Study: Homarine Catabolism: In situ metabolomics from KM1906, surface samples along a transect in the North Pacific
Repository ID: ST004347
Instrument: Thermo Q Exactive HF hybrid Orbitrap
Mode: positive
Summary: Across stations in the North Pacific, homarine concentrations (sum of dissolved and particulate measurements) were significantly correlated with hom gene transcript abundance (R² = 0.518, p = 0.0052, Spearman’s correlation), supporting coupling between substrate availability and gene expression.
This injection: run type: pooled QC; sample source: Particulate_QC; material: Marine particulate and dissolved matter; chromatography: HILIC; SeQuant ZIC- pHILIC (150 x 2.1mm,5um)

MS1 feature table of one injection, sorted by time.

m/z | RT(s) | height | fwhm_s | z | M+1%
419.316 | 789 | 2.7e4 | 39 | - | -
338.870 | 789 | 2.7e4 | 61 | - | -
113.108 | 791 | 1.8e5 | 87 | - | -
484.117 | 791 | 3.5e4 | 19 | - | -
380.112 | 791 | 3.5e4 | 11 | - | -
111.081 | 791 | 2.3e4 | 48 | - | -
373.124 | 792 | 2.0e5 | 11 | 1 | 18
262.140 | 792 | 7.5e4 | 32 | - | -
181.011 | 792 | 4.0e4 | 11 | - | -
291.119 | 794 | 3.7e4 | 13 | - | -
458.847 | 794 | 2.8e4 | 56 | - | -
529.164 | 794 | 2.3e4 | 26 | - | -
290.146 | 795 | 1.2e5 | 14 | - | -
86.061 | 796 | 1.9e5 | 8 | - | -
325.113 | 796 | 3.3e4 | 27 | - | -
111.069 | 797 | 9.5e4 | 35 | - | -
322.910 | 797 | 6.2e4 | 65 | - | -
319.064 | 797 | 4.8e4 | 9 | - | -
200.983 | 797 | 4.0e4 | 18 | - | -
300.885 | 797 | 3.5e4 | 70 | - | -
222.964 | 797 | 2.5e4 | 18 | - | -
487.166 | 797 | 2.5e4 | 29 | - | -
144.928 | 798 | 3.3e4 | 72 | - | -
244.079 | 798 | 2.8e4 | 11 | - | -
282.101 | 799 | 2.4e4 | 23 | - | -
105.045 | 800 | 3.5e4 | 45 | - | -
128.107 | 800 | 2.4e4 | 62 | - | -
203.053 | 801 | 1.3e5 | 11 | - | -
399.891 | 802 | 5.4e4 | 60 | - | -
124.100 | 802 | 2.3e4 | 24 | - | -
410.055 | 803 | 4.0e4 | 11 | - | -
552.871 | 803 | 3.0e4 | 61 | - | -
402.885 | 804 | 3.3e4 | 45 | - | -
392.960 | 804 | 3.1e4 | 80 | - | -
62.982 | 805 | 1.4e5 | 102 | - | -
388.073 | 805 | 7.6e4 | 11 | - | -
243.027 | 806 | 1.0e5 | 11 | - | -
291.130 | 806 | 1.0e5 | 13 | - | -
318.939 | 806 | 4.0e4 | 50 | - | -
87.056 | 806 | 2.8e4 | 75 | - | -
177.051 | 806 | 2.6e4 | 10 | - | -
391.961 | 807 | 1.3e5 | 63 | - | -
199.033 | 807 | 9.5e4 | 10 | - | -
218.936 | 807 | 6.9e4 | 66 | - | -
286.990 | 807 | 6.2e4 | 11 | - | -
469.938 | 807 | 5.5e4 | 52 | - | -
478.866 | 807 | 5.2e4 | 66 | 1 | 39
352.909 | 807 | 4.9e4 | 52 | - | -
260.053 | 807 | 3.6e4 | 12 | - | -
304.900 | 807 | 3.0e4 | 59 | - | -
475.894 | 807 | 2.9e4 | 25 | - | -
282.119 | 807 | 2.6e4 | 44 | - | -
139.018 | 810 | 1.1e5 | 103 | - | -
143.040 | 810 | 2.4e4 | 62 | - | -
86.061 | 811 | 2.0e5 | 30 | - | -
140.959 | 811 | 6.5e4 | 71 | - | -
247.140 | 811 | 4.9e4 | 13 | - | -
400.888 | 812 | 2.1e5 | 65 | 1 | 24
396.916 | 812 | 1.9e5 | 65 | 1 | 25
382.877 | 812 | 7.1e4 | 62 | - | -
294.952 | 812 | 6.6e4 | 67 | - | -
395.920 | 812 | 4.4e4 | 56 | - | -
474.894 | 813 | 9.1e4 | 60 | - | -
182.067 | 813 | 7.9e4 | 18 | - | -
390.964 | 814 | 3.3e4 | 95 | - | -
447.028 | 817 | 3.0e4 | 17 | - | -
370.054 | 818 | 5.0e4 | 17 | - | -
274.932 | 819 | 5.2e4 | 43 | - | -
413.014 | 819 | 3.2e4 | 13 | - | -
227.183 | 819 | 2.6e4 | 71 | - | -
582.839 | 819 | 2.4e4 | 56 | - | -
391.032 | 820 | 1.1e5 | 15 | - | -
217.970 | 820 | 7.6e4 | 9 | - | -
364.065 | 820 | 5.5e4 | 16 | - | -
398.913 | 820 | 3.0e4 | 63 | - | -
157.042 | 820 | 2.9e4 | 21 | - | -
239.952 | 820 | 2.9e4 | 6 | - | -
469.010 | 821 | 3.5e4 | 15 | - | -
175.144 | 823 | 2.1e5 | 9 | 1 | 11
313.983 | 823 | 2.7e4 | 50 | - | -
272.970 | 823 | 1.6e5 | 108 | - | -
283.019 | 823 | 6.1e4 | 10 | - | -
689.212 | 823 | 5.5e4 | 9 | - | -
230.248 | 823 | 2.7e4 | 42 | - | -
278.064 | 823 | 2.6e4 | 9 | - | -
667.230 | 823 | 2.4e4 | 10 | - | -
277.103 | 824 | 1.9e5 | 9 | 1 | 11
498.855 | 824 | 4.2e4 | 4 | - | -
300.928 | 824 | 2.7e4 | 9 | - | -
261.037 | 824 | 2.4e4 | 19 | - | -
191.164 | 824 | 2.3e4 | 51 | - | -
262.051 | 825 | 1.3e5 | 6 | - | -
684.256 | 825 | 1.0e5 | 29 | 1 | 32
378.906 | 825 | 5.6e4 | 7 | - | -
354.050 | 825 | 5.2e4 | 10 | - | -
340.028 | 825 | 4.8e4 | 4 | - | -
373.950 | 825 | 3.9e4 | 4 | - | -
220.916 | 826 | 1.2e5 | 6 | - | -
257.933 | 826 | 9.4e4 | 4 | - | -
183.965 | 826 | 6.9e4 | 5 | - | -
240.906 | 826 | 5.9e4 | 4 | - | -
340.866 | 826 | 4.6e4 | 4 | - | -
212.165 | 826 | 2.8e4 | 92 | - | -
215.081 | 827 | 1.1e5 | 4 | - | -
372.927 | 827 | 4.1e4 | 5 | - | -
413.988 | 827 | 2.8e4 | 68 | - | -
411.989 | 829 | 4.2e4 | 65 | - | -
260.001 | 830 | 3.8e4 | 5 | - | -
118.123 | 830 | 3.2e4 | 8 | - | -
251.991 | 831 | 1.4e5 | 69 | - | -
223.977 | 831 | 1.2e5 | 88 | - | -
271.274 | 831 | 4.5e4 | 83 | - | -
369.967 | 831 | 2.8e4 | 5 | - | -
227.201 | 831 | 2.5e4 | 28 | - | -
100.076 | 832 | 1.9e5 | 37 | - | -
103.956 | 832 | 3.3e4 | 5 | - | -
227.240 | 833 | 4.9e4 | 28 | - | -
339.345 | 834 | 1.8e5 | 533 | - | -
881.486 | 834 | 1.3e5 | 12 | - | -
484.961 | 834 | 4.9e4 | 25 | - | -
134.034 | 834 | 4.4e4 | 12 | - | -
142.123 | 834 | 3.0e4 | 45 | - | -
140.144 | 834 | 2.5e4 | 9 | - | -
597.959 | 834 | 2.1e5 | 27 | - | -
712.953 | 834 | 1.7e5 | 26 | - | -
825.987 | 834 | 1.6e5 | 13 | - | -
814.478 | 834 | 7.7e4 | 6 | - | -
366.910 | 834 | 6.9e4 | 18 | - | -
815.477 | 834 | 6.5e4 | 8 | - | -
756.981 | 834 | 6.4e4 | 12 | 2 | 52
292.942 | 834 | 6.3e4 | 11 | - | -
290.962 | 834 | 5.3e4 | 17 | - | -
714.950 | 834 | 4.9e4 | 16 | - | -
387.945 | 834 | 4.3e4 | 30 | - | -
574.993 | 834 | 4.3e4 | 16 | - | -
593.503 | 835 | 2.0e5 | 13 | 1 | 50
824.490 | 835 | 1.9e5 | 10 | 1 | 32
826.985 | 835 | 1.8e5 | 9 | - | -
596.996 | 835 | 1.7e5 | 14 | - | -
880.489 | 835 | 1.3e5 | 13 | - | -
536.007 | 835 | 1.2e5 | 5 | 1 | 44
482.002 | 835 | 8.4e4 | 16 | - | -
768.970 | 835 | 8.2e4 | 5 | - | -
710.475 | 835 | 7.9e4 | 18 | 1 | 49
652.977 | 835 | 7.5e4 | 13 | - | -
481.904 | 835 | 7.3e4 | 16 | - | -
347.985 | 835 | 6.8e4 | 16 | - | -
804.981 | 835 | 6.2e4 | 15 | - | -
599.955 | 835 | 6.1e4 | 26 | - | -
218.975 | 835 | 5.5e4 | 32 | - | -
241.003 | 835 | 5.5e4 | 32 | - | -
699.484 | 835 | 4.8e4 | 11 | - | -
367.007 | 835 | 4.6e4 | 16 | - | -
292.152 | 835 | 4.6e4 | 7 | - | -
805.964 | 835 | 3.3e4 | 9 | - | -
711.992 | 836 | 2.0e5 | 16 | - | -
60.058 | 836 | 1.6e5 | 15 | - | -
692.968 | 836 | 9.6e4 | 14 | - | -
596.898 | 836 | 5.4e4 | 18 | - | -
711.891 | 836 | 4.4e4 | 14 | - | -
700.483 | 836 | 3.8e4 | 10 | - | -
234.185 | 836 | 3.3e4 | 22 | - | -
670.981 | 836 | 2.7e4 | 6 | - | -
134.025 | 837 | 2.1e5 | 18 | - | -
767.972 | 837 | 5.5e4 | 15 | - | -
232.999 | 838 | 7.8e4 | 15 | - | -
227.243 | 838 | 4.8e4 | 10 | - | -
595.480 | 838 | 4.5e4 | 9 | - | -
465.925 | 838 | 4.2e4 | 14 | - | -
252.013 | 838 | 3.2e4 | 13 | - | -
229.073 | 838 | 2.9e4 | 5 | - | -
132.630 | 838 | 2.7e4 | 20 | - | -
179.010 | 839 | 9.2e4 | 35 | - | -
134.032 | 839 | 4.1e4 | 21 | - | -
459.999 | 839 | 3.4e4 | 9 | - | -
641.987 | 840 | 7.2e4 | 8 | - | -
481.005 | 840 | 6.0e4 | 14 | - | -
461.982 | 840 | 5.5e4 | 12 | - | -
345.005 | 840 | 3.6e4 | 18 | - | -
827.946 | 841 | 8.9e4 | 17 | - | -
537.504 | 841 | 7.6e4 | 13 | - | -
254.973 | 841 | 4.8e4 | 7 | - | -
825.470 | 841 | 3.6e4 | 9 | - | -
125.091 | 841 | 3.2e4 | 13 | - | -
440.993 | 841 | 3.1e4 | 34 | - | -
121.076 | 841 | 2.9e4 | 86 | - | -
173.081 | 841 | 2.8e4 | 8 | - | -
292.014 | 842 | 1.3e5 | 65 | - | -
251.985 | 842 | 5.0e4 | 39 | - | -
829.943 | 842 | 4.2e4 | 19 | - | -
424.264 | 842 | 3.5e4 | 68 | - | -
130.159 | 843 | 1.1e5 | 24 | - | -
260.001 | 843 | 4.5e4 | 21 | - | -
139.979 | 843 | 4.0e4 | 19 | - | -
153.957 | 843 | 3.6e4 | 16 | - | -
409.927 | 843 | 2.4e4 | 11 | - | -
211.097 | 843 | 2.3e4 | 5 | - | -
685.258 | 844 | 2.5e4 | 6 | - | -
367.971 | 845 | 2.1e5 | 30 | - | -
231.994 | 845 | 7.0e4 | 18 | - | -
139.016 | 845 | 3.0e4 | 7 | - | -
369.967 | 845 | 2.9e4 | 9 | - | -
120.957 | 846 | 3.9e4 | 36 | - | -
235.951 | 847 | 1.2e5 | 34 | - | -
395.677 | 847 | 6.2e4 | 19 | - | -
211.005 | 847 | 3.8e4 | 43 | - | -
105.045 | 847 | 3.7e4 | 9 | - | -
134.034 | 847 | 2.3e4 | 14 | - | -
60.058 | 848 | 1.6e5 | 16 | - | -
465.925 | 848 | 2.5e4 | 7 | - | -
340.348 | 848 | 2.5e4 | 30 | - | -
216.095 | 849 | 4.8e4 | 8 | - | -
325.999 | 849 | 2.4e4 | 21 | - | -
193.979 | 851 | 2.9e4 | 21 | - | -
396.179 | 852 | 2.5e4 | 6 | - | -
77.039 | 853 | 4.2e4 | 53 | - | -
139.018 | 853 | 3.3e4 | 11 | - | -
475.297 | 853 | 2.4e4 | 14 | - | -
307.083 | 854 | 5.7e4 | 13 | 2 | 30
492.324 | 855 | 4.7e4 | 149 | - | -
278.891 | 855 | 3.4e4 | 43 | - | -
149.117 | 855 | 2.4e4 | 199 | - | -
277.103 | 856 | 3.5e4 | 15 | - | -
366.373 | 856 | 2.6e4 | 12 | - | -
261.037 | 857 | 3.7e4 | 40 | - | -
120.056 | 858 | 5.0e4 | 8 | - | -
85.051 | 858 | 5.0e4 | 12 | - | -
112.062 | 858 | 1.7e5 | 14 | - | -
136.062 | 858 | 1.2e5 | 64 | - | -
613.160 | 858 | 5.3e4 | 13 | - | -
159.022 | 858 | 5.2e4 | 13 | - | -
96.056 | 858 | 4.5e4 | 10 | - | -
70.041 | 858 | 3.2e4 | 7 | - | -
107.061 | 858 | 2.3e4 | 13 | - | -
139.018 | 859 | 4.9e4 | 10 | - | -
137.057 | 860 | 3.3e4 | 13 | - | -
711.474 | 860 | 2.3e4 | 9 | - | -
248.077 | 861 | 3.5e4 | 10 | - | -
411.989 | 863 | 5.0e4 | 40 | - | -
825.469 | 863 | 3.0e4 | 19 | - | -
413.988 | 863 | 2.7e4 | 21 | - | -
105.045 | 867 | 3.0e4 | 36 | - | -
323.057 | 867 | 2.9e4 | 32 | - | -
139.018 | 869 | 5.8e4 | 8 | - | -
139.018 | 875 | 8.2e4 | 24 | - | -
230.140 | 875 | 3.3e4 | 82 | - | -
240.142 | 876 | 3.2e4 | 144 | - | -
717.909 | 876 | 3.2e4 | 29 | - | -
148.106 | 876 | 2.9e4 | 22 | - | -
380.885 | 876 | 2.9e4 | 65 | - | -
77.039 | 877 | 3.4e4 | 13 | - | -
113.108 | 878 | 1.4e5 | 12 | - | -
257.933 | 878 | 1.3e5 | 90 | - | -
130.050 | 878 | 1.1e5 | 60 | - | -
97.992 | 879 | 7.3e4 | 21 | - | -
487.921 | 879 | 5.2e4 | 43 | - | -
134.045 | 879 | 2.6e4 | 45 | - | -
147.077 | 881 | 5.9e4 | 59 | - | -
450.904 | 881 | 2.5e4 | 57 | - | -
102.055 | 882 | 3.2e4 | 47 | - | -
372.927 | 883 | 5.5e4 | 56 | - | -
602.915 | 883 | 4.5e4 | 36 | - | -
402.867 | 883 | 3.3e4 | 74 | - | -
84.045 | 886 | 7.7e4 | 57 | - | -
445.949 | 887 | 2.4e4 | 26 | - | -
203.150 | 889 | 1.4e5 | 23 | - | -
113.108 | 892 | 1.6e5 | 24 | 1 | 9
375.930 | 892 | 3.1e4 | 66 | - | -
149.064 | 892 | 2.5e4 | 40 | - | -
607.870 | 893 | 3.0e4 | 40 | - | -
220.916 | 894 | 1.3e5 | 120 | - | -
492.876 | 894 | 3.4e4 | 54 | - | -
139.018 | 897 | 7.1e4 | 5 | - | -
77.039 | 897 | 3.4e4 | 21 | - | -
308.197 | 897 | 2.4e4 | 22 | - | -
340.866 | 898 | 5.6e4 | 114 | - | -
377.882 | 898 | 4.0e4 | 62 | - | -
60.058 | 901 | 2.1e5 | 50 | - | -
240.906 | 905 | 7.6e4 | 92 | - | -
77.039 | 906 | 3.6e4 | 28 | - | -
139.018 | 908 | 7.3e4 | 4 | - | -
308.091 | 910 | 6.4e4 | 13 | - | -
60.067 | 910 | 4.0e4 | 104 | - | -
133.028 | 912 | 1.9e5 | 25 | - | -
248.170 | 913 | 3.3e4 | 14 | - | -
382.837 | 918 | 8.5e4 | 99 | - | -
139.988 | 918 | 7.7e4 | 68 | - | -
268.066 | 919 | 9.5e4 | 11 | - | -
273.022 | 919 | 7.3e4 | 12 | - | -
352.260 | 923 | 2.5e4 | 119 | - | -
366.067 | 923 | 2.4e4 | 9 | - | -
86.061 | 924 | 1.2e5 | 56 | - | -
371.022 | 924 | 3.9e4 | 11 | - | -
100.076 | 928 | 2.0e5 | 34 | 1 | 7
112.062 | 928 | 1.8e5 | 10 | - | -
95.061 | 928 | 8.8e4 | 19 | - | -
159.022 | 928 | 7.3e4 | 5 | - | -
373.950 | 928 | 6.2e4 | 115 | - | -
272.143 | 928 | 6.0e4 | 29 | - | -
96.056 | 928 | 5.3e4 | 15 | - | -
120.056 | 928 | 4.4e4 | 15 | - | -
137.057 | 928 | 4.0e4 | 6 | - | -
84.056 | 928 | 3.2e4 | 20 | - | -
107.061 | 928 | 3.0e4 | 6 | - | -
97.051 | 928 | 2.9e4 | 17 | - | -
85.051 | 929 | 5.0e4 | 8 | - | -
139.018 | 930 | 8.0e4 | 24 | - | -
205.155 | 931 | 4.2e4 | 25 | - | -
203.078 | 931 | 2.4e4 | 17 | - | -
451.928 | 932 | 2.5e4 | 85 | - | -
502.787 | 932 | 2.3e4 | 75 | - | -
396.395 | 935 | 3.6e4 | 107 | - | -
263.150 | 938 | 2.8e4 | 20 | - | -
113.108 | 939 | 1.6e5 | 44 | - | -
382.130 | 940 | 4.2e4 | 107 | - | -
264.884 | 940 | 3.7e4 | 100 | - | -
77.039 | 940 | 3.9e4 | 27 | - | -
117.114 | 941 | 3.5e4 | 69 | - | -
86.061 | 942 | 1.4e5 | 19 | - | -
340.083 | 942 | 4.1e4 | 103 | - | -
105.045 | 943 | 3.3e4 | 70 | - | -
176.962 | 943 | 3.2e4 | 60 | - | -
270.148 | 943 | 2.8e4 | 58 | - | -
144.934 | 944 | 2.8e4 | 109 | - | -
158.913 | 945 | 2.9e4 | 119 | - | -
139.018 | 946 | 8.8e4 | 21 | - | -
354.099 | 946 | 3.4e4 | 129 | - | -
368.099 | 947 | 1.3e5 | 104 | - | -
460.815 | 947 | 2.7e4 | 34 | - | -
137.983 | 948 | 1.5e5 | 29 | - | -
183.965 | 949 | 8.1e4 | 113 | - | -
115.087 | 950 | 3.3e4 | 30 | - | -
282.030 | 951 | 2.3e4 | 65 | - | -
133.097 | 952 | 1.9e5 | 14 | 1 | 7
116.071 | 953 | 1.3e5 | 102 | - | -
618.805 | 953 | 3.5e4 | 27 | - | -
278.862 | 954 | 3.5e4 | 102 | - | -
138.055 | 955 | 4.3e4 | 5 | - | -
77.039 | 955 | 3.8e4 | 17 | - | -
517.178 | 955 | 2.7e4 | 11 | - | -
378.906 | 958 | 7.7e4 | 81 | - | -
211.097 | 960 | 2.5e4 | 200 | - | -
295.973 | 962 | 2.8e4 | 71 | - | -
456.884 | 964 | 3.0e4 | 128 | - | -
377.909 | 965 | 2.3e4 | 84 | - | -
576.833 | 966 | 2.8e4 | 38 | - | -
284.870 | 968 | 5.1e4 | 68 | - | -
204.913 | 969 | 3.3e4 | 79 | - | -
300.928 | 971 | 4.7e4 | 120 | - | -
77.039 | 971 | 3.7e4 | 9 | - | -
379.905 | 971 | 2.4e4 | 75 | - | -
539.160 | 972 | 2.9e4 | 15 | - | -
113.108 | 973 | 1.5e5 | 59 | - | -
420.878 | 978 | 5.7e4 | 70 | 1 | 25
180.895 | 979 | 2.3e4 | 88 | - | -
220.647 | 980 | 9.1e4 | 22 | - | -
498.855 | 981 | 7.0e4 | 59 | - | -
342.900 | 981 | 3.5e4 | 75 | - | -
440.287 | 981 | 3.0e4 | 20 | - | -
85.052 | 986 | 6.6e4 | 17 | - | -
108.045 | 986 | 3.4e4 | 8 | - | -
112.062 | 986 | 1.5e5 | 15 | - | -
159.022 | 986 | 5.5e4 | 9 | - | -
96.056 | 986 | 4.8e4 | 14 | - | -
84.056 | 986 | 3.5e4 | 14 | - | -
86.097 | 986 | 2.8e4 | 14 | - | -
120.056 | 987 | 4.1e4 | 12 | - | -
108.081 | 987 | 2.7e4 | 18 | - | -
86.061 | 988 | 1.7e5 | 62 | - | -
215.016 | 988 | 6.7e4 | 75 | - | -
189.135 | 995 | 8.3e4 | 27 | - | -
77.039 | 995 | 4.1e4 | 26 | - | -
246.182 | 995 | 3.3e4 | 17 | - | -
222.950 | 995 | 2.8e4 | 84 | - | -
105.045 | 996 | 3.2e4 | 67 | - | -
145.109 | 998 | 3.6e4 | 65 | - | -
185.129 | 1000 | 3.3e4 | 20 | - | -
98.097 | 1003 | 2.8e4 | 71 | - | -
369.250 | 1004 | 2.6e4 | 21 | - | -
167.123 | 1005 | 5.3e4 | 22 | - | -
140.986 | 1006 | 3.2e4 | 23 | - | -
125.082 | 1006 | 2.4e4 | 44 | - | -
157.074 | 1007 | 5.2e4 | 133 | - | -
123.117 | 1007 | 2.7e4 | 193 | - | -
162.132 | 1008 | 3.0e4 | 22 | - | -
390.965 | 1011 | 4.7e4 | 77 | - | -
234.077 | 1014 | 8.0e4 | 73 | - | -
473.898 | 1014 | 2.9e4 | 65 | - | -
401.887 | 1014 | 5.6e4 | 64 | - | -
307.679 | 1014 | 2.7e4 | 22 | - | -
240.919 | 1014 | 2.5e4 | 64 | - | -
440.907 | 1014 | 2.4e4 | 67 | - | -
144.928 | 1016 | 3.7e4 | 57 | - | -
402.885 | 1016 | 3.5e4 | 30 | - | -
313.996 | 1016 | 2.9e4 | 80 | - | -
278.903 | 1017 | 9.7e4 | 65 | - | -
310.165 | 1018 | 3.2e4 | 19 | - | -
338.870 | 1018 | 2.4e4 | 12 | - | -
208.935 | 1019 | 6.7e4 | 100 | - | -
399.891 | 1019 | 5.7e4 | 64 | - | -
